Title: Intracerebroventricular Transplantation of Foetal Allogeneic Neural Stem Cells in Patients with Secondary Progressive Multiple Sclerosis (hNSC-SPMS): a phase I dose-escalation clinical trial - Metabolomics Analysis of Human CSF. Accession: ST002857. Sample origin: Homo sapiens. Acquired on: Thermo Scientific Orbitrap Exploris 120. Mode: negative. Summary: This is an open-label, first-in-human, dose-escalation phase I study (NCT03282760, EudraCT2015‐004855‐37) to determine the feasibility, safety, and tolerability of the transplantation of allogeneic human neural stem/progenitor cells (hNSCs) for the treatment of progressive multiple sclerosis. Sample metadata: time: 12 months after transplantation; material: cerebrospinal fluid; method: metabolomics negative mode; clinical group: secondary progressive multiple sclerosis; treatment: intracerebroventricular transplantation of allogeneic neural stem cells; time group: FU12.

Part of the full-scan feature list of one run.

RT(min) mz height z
2.15 101.0244 2.1e5 -
2.15 368.2652 2.1e5 -
2.15 745.1374 1.5e5 -
2.15 804.6124 1.3e5 -
2.15 408.2690 1.5e5 -
2.15 669.1206 1.1e5 -
2.16 169.1234 1.3e6 -
2.16 371.2439 1.2e6 -
2.16 116.9725 2.5e5 -
2.16 818.5917 2.3e5 -
2.16 222.1250 1.7e5 -
2.16 277.0334 1.1e6 -
2.16 168.0198 6.3e5 -
2.16 673.0971 5.4e5 -
2.16 467.2323 4.4e5 -
2.16 225.7959 4.2e5 -
2.16 169.0170 4.1e5 -
2.16 521.1372 3.2e5 -
2.16 103.0401 3.2e5 -
2.16 357.2467 2.8e5 -
2.16 743.1391 2.7e5 -
2.16 528.0703 2.6e5 -
2.16 495.2999 2.6e5 -
2.16 119.9470 2.2e5 -
2.16 417.2679 2.1e5 -
2.16 149.0608 1.8e5 -
2.16 799.1247 1.8e5 -
2.16 161.9137 1.7e5 -
2.16 367.1675 1.6e5 -
2.17 461.1162 6.5e5 -
2.17 419.2833 3.8e5 -
2.17 256.2363 2.8e5 -
2.17 797.1265 2.6e5 -
2.17 68.9958 1.7e5 -
2.17 207.1391 5.4e5 -
2.17 426.3588 2.8e5 -
2.17 156.9123 2.4e5 -
2.17 721.1283 2.4e5 -
2.17 527.2534 1.7e5 -
2.17 723.1264 1.4e5 -
2.18 671.0997 1.4e6 1
2.18 562.9972 1.4e6 -
2.18 407.2654 1.3e6 -
2.18 253.0753 1.0e6 -
2.18 527.0206 8.5e5 -
2.18 239.1264 7.5e5 -
2.18 366.1679 5.0e5 -
2.18 353.1998 3.9e5 -
2.18 685.1519 3.5e5 -
2.18 429.1802 3.4e5 -
2.18 674.0973 3.1e5 -
2.18 377.0037 1.0e6 -
2.18 446.1704 9.8e5 -
2.18 463.3283 7.7e5 -
2.18 383.1747 5.6e5 -
2.18 367.1609 5.4e5 -
2.18 369.3011 3.1e5 -
2.18 167.8367 2.9e5 -
2.18 614.3580 2.8e5 -
2.18 317.0547 2.8e5 -
2.18 744.1396 2.0e5 -
2.18 421.2992 1.8e5 -
2.18 127.8973 1.5e5 -
2.18 143.1078 1.2e5 -
2.19 452.0723 9.8e5 -
2.19 375.0598 8.3e5 -
2.19 435.0820 7.5e5 -
2.19 316.0572 3.5e5 -
2.19 454.0692 3.3e5 -
2.19 379.0503 3.3e5 -
2.19 745.1182 2.7e5 1
2.19 479.1180 2.1e5 -
2.19 150.9888 2.0e5 -
2.19 391.1253 1.4e5 -
2.19 418.3255 1.4e5 -
2.19 503.0692 1.3e5 -
2.19 581.0494 1.3e6 -
2.19 347.0288 1.2e6 -
2.19 357.0682 4.2e5 -
2.19 282.9947 3.5e5 -
2.19 505.0514 3.0e5 -
2.19 521.0827 2.1e5 -
2.19 147.9465 1.6e5 -
2.19 611.3295 1.2e5 -
2.19 345.2828 8.1e4 -
2.19 315.0578 1.5e6 -
2.19 335.0032 1.1e6 -
2.19 277.1809 5.7e5 -
2.19 587.2211 4.0e5 -
2.19 409.1361 3.7e5 -
2.19 255.1966 2.5e5 -
2.19 381.1953 1.8e5 -
2.19 343.2676 1.5e5 -
2.19 423.1452 1.3e5 -
2.19 435.2781 1.1e5 -
2.19 597.0830 9.7e4 -
2.20 509.0645 1.4e6 1
2.20 387.1251 3.0e5 -
2.20 284.2676 2.2e5 -
2.20 335.1347 1.8e5 -
2.20 593.1223 1.8e5 -
2.20 368.2189 1.7e5 -
2.20 463.1130 1.6e5 -
2.20 160.0377 1.4e5 -
2.20 161.0458 9.8e5 -
2.20 431.3377 5.6e5 1
2.20 421.3090 5.4e5 -
2.20 247.0439 2.6e5 -
2.20 245.8450 1.6e5 -
2.20 378.2939 1.2e5 -
2.20 793.1676 1.1e5 -
2.21 315.0215 4.9e5 -
2.21 441.0481 3.3e5 -
2.21 253.1808 2.7e5 -
2.21 119.9470 2.1e5 -
2.21 823.1149 1.6e5 -
2.21 179.0563 1.5e5 -
2.21 313.2385 6.3e5 -
2.21 375.0787 5.5e5 -
2.21 194.0822 4.2e5 -
2.21 224.8035 1.6e5 -
2.21 226.8015 8.7e4 -
2.21 226.0285 8.7e4 -
2.21 185.1182 7.6e4 -
2.22 417.3406 1.3e6 1
2.22 313.0965 1.3e6 -
2.22 327.2178 1.2e6 1
2.22 403.2886 8.8e5 -
2.22 417.3221 5.9e5 -
2.22 593.3733 3.4e5 -
2.22 821.1169 2.9e5 -
2.22 655.1590 2.7e5 1
2.22 269.2122 2.5e5 -
2.22 342.1777 2.5e5 -
2.22 501.4161 2.1e5 -
2.22 611.3837 2.0e5 -
2.22 352.2016 1.9e5 -
2.22 509.2612 1.9e5 -
2.22 422.3125 1.8e5 -
2.22 545.2641 1.6e5 -
2.22 171.1026 1.5e5 -
2.22 597.3676 1.1e5 -
2.22 269.2487 1.1e5 -
2.22 506.1369 1.1e5 -
2.22 405.2674 9.5e4 -
2.22 579.3573 9.2e4 -
2.22 594.1226 8.7e4 -
2.22 309.2072 7.6e4 -
2.22 255.2330 1.4e6 -
2.22 519.3907 9.5e5 1
2.22 283.2643 9.1e5 -
2.22 311.0629 8.0e5 -
2.22 306.1967 6.9e5 -
2.22 241.1810 6.3e5 -
2.22 411.1697 5.7e5 -
2.22 391.2890 3.0e5 -
2.22 279.1965 2.5e5 -
2.22 445.0846 2.2e5 1
2.22 393.1044 1.7e5 -
2.22 702.5968 1.6e5 -
2.22 303.0203 1.5e5 -
2.22 153.8686 1.3e5 -
2.22 121.0295 9.9e4 -
2.22 155.8656 8.8e4 -
2.23 431.0327 1.3e6 -
2.23 517.0462 1.3e6 1
2.23 391.0194 1.2e6 -
2.23 893.1562 8.4e5 -
2.23 894.1565 7.7e5 -
2.23 463.0589 6.8e5 1
2.23 449.2944 5.9e5 1
2.23 669.1750 5.8e5 1
2.23 544.0650 4.2e5 -
2.23 473.3851 4.2e5 1
2.23 377.0038 3.8e5 -
2.23 896.1546 3.4e5 1
2.23 433.0293 3.4e5 -
2.23 485.0198 2.9e5 -
2.23 805.1037 2.8e5 -
2.23 617.4821 2.4e5 -
2.23 318.9800 2.3e5 -
2.23 331.0504 2.2e5 -
2.23 385.2599 2.0e5 -
2.23 361.2781 2.0e5 -
2.23 527.0750 1.9e5 -
2.23 284.9745 1.8e5 -
2.23 403.3249 1.8e5 -
2.23 372.2939 1.7e5 -
2.23 381.0295 1.7e5 -
2.23 611.4016 1.7e5 -
2.23 401.1407 1.4e5 -
2.23 397.2544 1.4e5 -
2.23 335.1173 1.3e5 -
2.23 395.2392 8.5e4 -
2.23 860.0912 7.7e4 -
2.23 311.2229 8.1e5 1
2.23 368.2655 3.0e5 -
2.23 427.1821 2.1e5 -
2.23 535.4027 1.6e5 -
2.23 129.0557 1.5e5 -
